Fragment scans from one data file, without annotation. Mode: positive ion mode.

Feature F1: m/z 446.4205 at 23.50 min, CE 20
80.9478;2%,90.9766;1%,214.9178;2%,232.9282;4%,250.9386;1%,256.9057;1%,401.1669;1%,419.1775;1%,446.4205;100%

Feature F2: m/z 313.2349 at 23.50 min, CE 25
57.0693;1%,71.0849;1%,84.9591;1%,85.0280;1%,95.0849;1%,161.1322;1%,174.8995;1%,192.9105;1%,202.8947;1%,220.9054;2%,229.0856;1%,230.8897;3%,238.9159;1%,248.9003;6%,266.9110;1%,271.9165;1%,313.2348;100%

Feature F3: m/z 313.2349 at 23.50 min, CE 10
230.8898;2%,248.9004;4%,266.9111;1%,271.9167;1%,313.2349;100%

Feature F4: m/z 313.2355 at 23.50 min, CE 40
80.9479;7%,84.9600;100%,91.0543;11%,99.9693;4%,100.9674;22%,102.9705;24%,113.9638;8%,116.9720;4%,117.9801;23%,118.9777;6%,120.9810;12%,125.9864;7%,144.9569;4%,158.9278;8%,174.9004;35%,176.9384;5%,192.9111;76%,200.8945;9%,202.8950;3%,210.9215;19%,215.9268;9%,218.9050;14%,220.9059;11%,249.9187;3%,267.9288;3%,284.8462;4%,313.2354;45%

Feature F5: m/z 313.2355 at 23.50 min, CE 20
80.9479;3%,90.9766;3%,91.0542;1%,96.9217;2%,107.9667;2%,122.0578;10%,184.8890;2%,214.9178;4%,220.9052;1%,230.8901;5%,232.9284;6%,245.9960;1%,248.9007;12%,249.9181;2%,250.9386;1%,255.9447;1%,266.9112;2%,267.9286;1%,272.9956;5%,291.0063;5%,308.9004;4%,313.2350;100%

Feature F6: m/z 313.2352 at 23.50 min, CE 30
80.9478;5%,82.9449;1%,84.9598;7%,90.9766;2%,91.0541;3%,122.0578;8%,174.8999;3%,184.8888;2%,192.9109;9%,202.8949;3%,204.9331;3%,210.9207;2%,214.9177;7%,218.9047;2%,220.9056;7%,230.8899;3%,232.9283;10%,238.9160;2%,246.9800;7%,248.9006;9%,249.9182;2%,250.9385;3%,264.9908;2%,267.9283;2%,272.9957;5%,291.0065;6%,308.9000;4%,313.2349;100%

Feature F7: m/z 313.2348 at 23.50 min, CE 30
57.0692;2%,69.0690;1%,71.0848;1%,81.0690;1%,84.9591;3%,85.0278;1%,85.1004;1%,95.0848;1%,102.9695;1%,109.1005;1%,161.1319;1%,169.0641;1%,174.8997;3%,192.9102;5%,202.8946;2%,210.9207;1%,215.9261;1%,220.9053;4%,229.0856;1%,230.8896;2%,238.9161;1%,243.9213;1%,248.9002;4%,266.9108;1%,271.9164;1%,313.2348;100%

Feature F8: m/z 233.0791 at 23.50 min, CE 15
84.9599;6%,96.9220;1%,119.0017;2%,139.9881;4%,145.0175;6%,150.9358;10%,163.0282;17%,168.9463;7%,175.1316;2%,189.0439;22%,191.9625;5%,192.0335;5%,194.9116;7%,203.0115;6%,206.9113;6%,207.0546;20%,209.9517;4%,209.9789;2%,210.0443;7%,210.9509;2%,215.1069;2%,215.1800;2%,222.9067;2%,223.9039;5%,224.9223;6%,233.0804;100%

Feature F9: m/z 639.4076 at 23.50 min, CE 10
639.4074;100%

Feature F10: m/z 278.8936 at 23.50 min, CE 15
80.9480;100%,90.9766;9%,149.0234;35%,185.0743;4%,210.9055;8%,211.0256;22%,220.9342;7%,229.0361;21%,233.0697;11%,278.8947;5%

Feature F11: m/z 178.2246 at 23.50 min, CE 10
89.0592;3%,96.9604;4%,114.0368;3%,114.9712;37%,136.0478;4%,137.0513;4%,137.9640;5%,137.9873;100%,155.9333;5%,155.9746;45%,169.9772;6%

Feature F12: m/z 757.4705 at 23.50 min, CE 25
299.0587;1%,757.4701;100%

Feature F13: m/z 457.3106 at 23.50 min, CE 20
90.9767;1%,457.3107;100%

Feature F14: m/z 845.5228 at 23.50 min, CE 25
89.0551;1%,133.0813;1%,184.0692;1%,264.2651;2%,283.0156;1%,283.2595;1%,845.5222;100%

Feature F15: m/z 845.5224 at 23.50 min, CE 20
89.0550;1%,133.0813;1%,184.0693;1%,264.2650;1%,283.0152;1%,845.5221;100%

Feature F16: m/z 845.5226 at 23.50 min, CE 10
844.6016;1%,845.5220;100%

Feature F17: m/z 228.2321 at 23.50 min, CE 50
55.9334;16%,56.9639;9%,57.0689;34%,59.9293;7%,60.0435;100%,60.9371;10%,71.0847;7%,72.9363;4%,77.9400;6%,84.9589;14%,90.9469;8%,95.9506;7%,100.9561;3%,102.9695;3%,104.9510;5%,113.9630;4%,114.9708;3%,118.9667;78%,119.9745;26%,141.9828;10%,142.9907;3%

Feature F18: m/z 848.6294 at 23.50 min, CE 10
59.0445;3%,101.0915;1%,115.0710;2%,117.0866;11%,159.1338;1%,173.1129;1%,175.1288;14%,231.1555;1%,233.1710;12%,251.1817;1%,291.2132;7%,309.2241;1%,349.2553;5%,367.2663;1%,407.2977;4%,425.3079;1%,465.3397;3%,523.3814;2%,581.4240;1%,639.4663;1%,831.6036;15%,832.6069;2%,848.6309;100%

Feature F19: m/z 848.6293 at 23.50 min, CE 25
57.0288;10%,59.0445;100%,87.0395;4%,89.0552;9%,99.0760;8%,101.0916;5%,115.0709;13%,117.0866;72%,133.0816;10%,157.1181;5%,175.1288;23%,177.1081;3%,233.1710;6%

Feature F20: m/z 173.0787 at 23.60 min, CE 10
149.9407;1%,173.0787;100%

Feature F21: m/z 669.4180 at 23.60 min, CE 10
59.9234;4%,60.0727;4%,87.0051;6%,124.0292;4%,124.0740;5%,146.1661;7%,158.1675;5%,159.9737;4%,175.1168;6%,178.2256;7%,181.9901;6%,227.0008;7%,233.0325;6%,275.2500;6%,328.3570;7%,349.2057;6%,374.8367;6%,434.3667;6%,485.5192;6%,603.2141;6%,637.5546;4%,669.4191;100%

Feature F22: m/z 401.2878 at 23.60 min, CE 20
401.2879;100%

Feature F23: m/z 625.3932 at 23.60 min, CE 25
83.0308;1%,104.9323;2%,107.9666;3%,134.9369;3%,173.0784;4%,213.0164;2%,215.9927;3%,216.9229;3%,228.9978;9%,313.6942;2%,358.9554;3%,391.3711;2%,594.4717;2%,625.3917;100%

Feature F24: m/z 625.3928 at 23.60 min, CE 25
56.9050;4%,79.1080;4%,80.9478;4%,92.0917;4%,103.0494;3%,121.1045;4%,173.0784;13%,178.2261;6%,213.1387;3%,216.9226;4%,226.9505;4%,228.9979;13%,230.9930;6%,288.9222;5%,292.0373;3%,371.1750;3%,378.8675;3%,528.5414;3%,565.9816;3%,625.3910;100%

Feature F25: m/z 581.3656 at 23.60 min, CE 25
81.0690;3%,83.0846;3%,95.0847;5%,97.1001;3%,109.1004;3%,133.0849;3%,155.0100;11%,184.0727;68%,265.2522;4%,339.2891;10%,581.3664;100%

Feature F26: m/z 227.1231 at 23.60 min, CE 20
114.0656;100%,119.9745;6%,161.9680;3%,163.9388;6%,163.9637;7%,181.9493;3%

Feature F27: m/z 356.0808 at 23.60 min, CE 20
71.9697;3%,90.9769;4%,188.7723;3%,197.2139;3%,220.9353;7%,238.9323;3%,241.9391;7%,243.9546;22%,244.9525;5%,252.9331;3%,259.9513;4%,272.8187;3%,287.8116;4%,288.9231;4%,289.0401;3%,291.8911;4%,298.0020;6%,299.0193;4%,300.0174;100%,301.0167;13%,308.9013;4%,309.0711;4%,309.9002;15%,321.1238;3%,332.9179;8%,338.1667;4%,338.3424;54%,356.0797;13%

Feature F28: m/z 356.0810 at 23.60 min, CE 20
80.9480;5%,96.1333;4%,170.9023;4%,172.1425;5%,175.7843;3%,195.0206;4%,241.9392;6%,243.9545;21%,281.8556;5%,291.8909;6%,298.0023;6%,300.0175;100%,309.9024;13%,332.9172;6%,338.3423;29%,356.0806;24%

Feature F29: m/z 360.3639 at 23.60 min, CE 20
64.9102;2%,80.9478;4%,90.9765;2%,94.9485;2%,101.8752;2%,114.8755;1%,119.0860;15%,140.9599;2%,157.9197;2%,157.9363;2%,206.0120;2%,220.9345;2%,224.1315;2%,229.9959;2%,240.2688;6%,291.3337;2%,300.9318;2%,305.7892;2%,319.0001;2%,319.1947;4%,360.3628;100%

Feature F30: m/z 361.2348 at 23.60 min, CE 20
67.0538;1%,119.0850;1%,203.1790;1%,319.1942;1%,361.2350;100%

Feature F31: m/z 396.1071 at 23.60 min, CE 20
175.0266;4%,178.2276;6%,242.9569;6%,297.0045;3%,299.0193;100%,300.0172;8%,317.0298;7%,337.1097;7%,340.0465;6%,355.0821;40%,356.0795;5%,373.0936;5%,379.3053;4%

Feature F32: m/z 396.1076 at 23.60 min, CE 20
114.0663;5%,175.0265;4%,178.2251;4%,242.9572;13%,297.0033;7%,299.0194;100%,300.0172;10%,317.0298;9%,337.1102;10%,340.0460;5%,355.0823;33%,356.0796;3%,379.3053;3%,396.1081;5%

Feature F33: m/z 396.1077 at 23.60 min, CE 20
53.0507;3%,71.0185;3%,89.0598;4%,92.1045;3%,114.0665;18%,175.0271;3%,180.2212;3%,239.1497;5%,242.9568;9%,266.8673;3%,297.0046;8%,299.0197;100%,300.0177;7%,317.0301;8%,337.1099;11%,340.0468;7%,355.0824;44%,355.1204;5%,355.1780;4%,373.0905;3%,379.3065;6%,396.1076;5%

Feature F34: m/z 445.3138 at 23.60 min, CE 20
53.0479;1%,80.9477;2%,81.1005;1%,82.1153;1%,82.9448;1%,90.9767;1%,91.0446;1%,105.0895;1%,131.9210;1%,134.0043;1%,178.2248;3%,212.0824;1%,221.9852;1%,240.9037;1%,250.9388;4%,273.9545;2%,277.1186;1%,309.1577;1%,312.0938;1%,315.1443;1%,319.9918;1%,394.8293;1%,399.8692;1%,443.5214;1%,445.3138;100%

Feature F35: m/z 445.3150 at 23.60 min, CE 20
50.8987;1%,80.9478;7%,89.9404;2%,90.9766;5%,107.9667;3%,114.1154;2%,135.9935;1%,154.1314;2%,158.9640;3%,191.9962;1%,195.2516;1%,214.9178;7%,232.9284;12%,250.9388;5%,251.8991;3%,252.2784;2%,356.0044;2%,380.7710;3%,381.8571;4%,399.0747;3%,402.1325;2%,411.7904;2%,416.3402;2%,445.3138;100%

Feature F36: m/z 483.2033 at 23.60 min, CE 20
80.9479;2%,337.1091;47%,355.1197;40%,378.1357;40%,383.1151;3%,483.2034;100%

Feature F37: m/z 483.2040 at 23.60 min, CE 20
337.1093;84%,355.1200;14%,378.1367;6%,483.2038;100%

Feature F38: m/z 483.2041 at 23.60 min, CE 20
337.1094;100%,355.1202;22%,378.1358;6%,483.2040;99%

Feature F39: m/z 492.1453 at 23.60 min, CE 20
80.9477;8%,89.0001;5%,91.8959;5%,117.9205;5%,178.2279;12%,219.9355;6%,227.7744;6%,254.2485;8%,274.0011;20%,288.9216;7%,291.9678;21%,300.0176;13%,301.8757;26%,309.9784;7%,356.0800;17%,362.8883;5%,391.0584;7%,392.0565;100%,414.1973;5%,428.1392;17%,446.1508;15%,451.1562;11%,472.7558;6%,492.1465;57%

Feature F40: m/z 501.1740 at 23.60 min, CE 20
63.9620;4%,73.0005;3%,87.1053;4%,133.8754;4%,299.0192;39%,304.0527;4%,341.0311;12%,343.0461;17%,355.0822;26%,371.1641;4%,399.1083;100%,401.0891;6%,440.1362;5%,489.8893;3%,501.1767;57%

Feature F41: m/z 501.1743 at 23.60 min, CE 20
80.9479;8%,178.2294;5%,299.0186;30%,317.0298;4%,341.0290;11%,343.0455;17%,355.0810;28%,373.0922;3%,396.1085;5%,399.1076;100%,401.0867;8%,440.1344;5%,501.1757;51%

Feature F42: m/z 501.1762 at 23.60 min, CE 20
65.0916;4%,89.0598;4%,122.0322;4%,133.1717;4%,135.8363;4%,178.2148;10%,284.3456;3%,290.1299;4%,299.0197;38%,299.0372;5%,317.0304;4%,340.0454;4%,341.0301;15%,343.0459;13%,355.0816;25%,371.1633;8%,399.1083;100%,401.0885;9%,416.3005;4%,440.1370;6%,460.1913;4%,501.1765;64%

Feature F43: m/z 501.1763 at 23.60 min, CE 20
133.0861;4%,169.9592;3%,179.9362;3%,258.9325;3%,273.0035;4%,296.9389;4%,299.0196;37%,317.0308;4%,341.0301;8%,343.0453;18%,355.0825;25%,371.1635;7%,399.1084;100%,401.0865;7%,440.1360;4%,472.4005;3%,501.1761;57%

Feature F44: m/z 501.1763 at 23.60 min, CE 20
174.1448;5%,198.9928;5%,242.9572;6%,249.2658;4%,299.0203;35%,302.1576;5%,341.0306;14%,343.0456;20%,355.0820;36%,358.8461;6%,371.1640;6%,373.0934;5%,399.1086;100%,401.0880;6%,440.1362;6%,444.9894;4%,501.1762;65%

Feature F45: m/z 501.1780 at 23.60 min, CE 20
106.0198;4%,133.0861;5%,168.8028;3%,268.2335;3%,299.0192;37%,320.8276;4%,340.0458;4%,341.0298;11%,343.0457;16%,355.0820;27%,357.3177;4%,371.1638;4%,399.1084;100%,401.0883;6%,403.0277;4%,406.2537;3%,489.0124;4%,501.1763;64%

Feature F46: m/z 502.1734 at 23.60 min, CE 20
77.0798;3%,80.9478;8%,82.9450;4%,107.9669;5%,178.2134;4%,200.8026;4%,220.9349;5%,274.0006;4%,284.1057;3%,299.0187;5%,300.0167;41%,331.2666;4%,341.0447;5%,344.0494;4%,356.0793;96%,374.0892;5%,397.1060;5%,399.1077;5%,400.1107;25%,402.0863;9%,412.7391;3%,415.1831;4%,429.9799;4%,433.1931;4%,498.9528;4%,502.1738;100%

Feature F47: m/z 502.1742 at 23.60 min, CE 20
89.9681;4%,133.0863;4%,139.8291;4%,178.2283;11%,261.7813;5%,292.9221;4%,298.2970;4%,299.0192;8%,300.0170;38%,355.0823;4%,356.0800;89%,374.0908;8%,397.1065;13%,397.6702;4%,399.1084;8%,400.1106;21%,402.0871;9%,407.8403;5%,456.2097;5%,502.1752;100%

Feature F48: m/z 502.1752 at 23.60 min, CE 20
80.9477;4%,82.9450;3%,133.0857;3%,166.1917;3%,179.8783;3%,198.8993;3%,232.9278;4%,259.8092;3%,299.0195;4%,300.0168;44%,301.9962;3%,355.0808;3%,356.0794;100%,397.1062;6%,399.1071;6%,400.1084;24%,402.0854;11%,438.2014;3%,440.1893;3%,456.2098;3%,502.1744;79%

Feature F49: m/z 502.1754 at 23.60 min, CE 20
58.9849;3%,77.9499;4%,80.9478;8%,90.9767;4%,129.1369;4%,133.0861;4%,175.0266;4%,187.0463;4%,299.0190;5%,300.0168;44%,316.8585;4%,319.3661;3%,319.3860;4%,356.0793;100%,374.0907;4%,397.1059;7%,399.1087;7%,400.1100;19%,402.0854;11%,406.2644;4%,415.1237;4%,415.1827;4%,418.1162;4%,433.1927;4%,438.1998;6%,469.5469;3%,484.2521;4%,502.1740;79%

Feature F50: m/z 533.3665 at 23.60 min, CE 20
74.9229;2%,80.9480;5%,111.8549;2%,114.9184;3%,133.0860;5%,146.9181;4%,148.1701;3%,166.8344;3%,168.0618;2%,175.0651;3%,180.9478;4%,209.2546;3%,286.3588;4%,311.2253;4%,486.2889;4%,533.3663;100%

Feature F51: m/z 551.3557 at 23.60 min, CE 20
57.0694;1%,81.0693;2%,83.0850;2%,95.0849;3%,97.1006;1%,184.0729;1%,239.2362;3%,439.2668;1%,551.3551;100%

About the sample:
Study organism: Homo sapiens
Title: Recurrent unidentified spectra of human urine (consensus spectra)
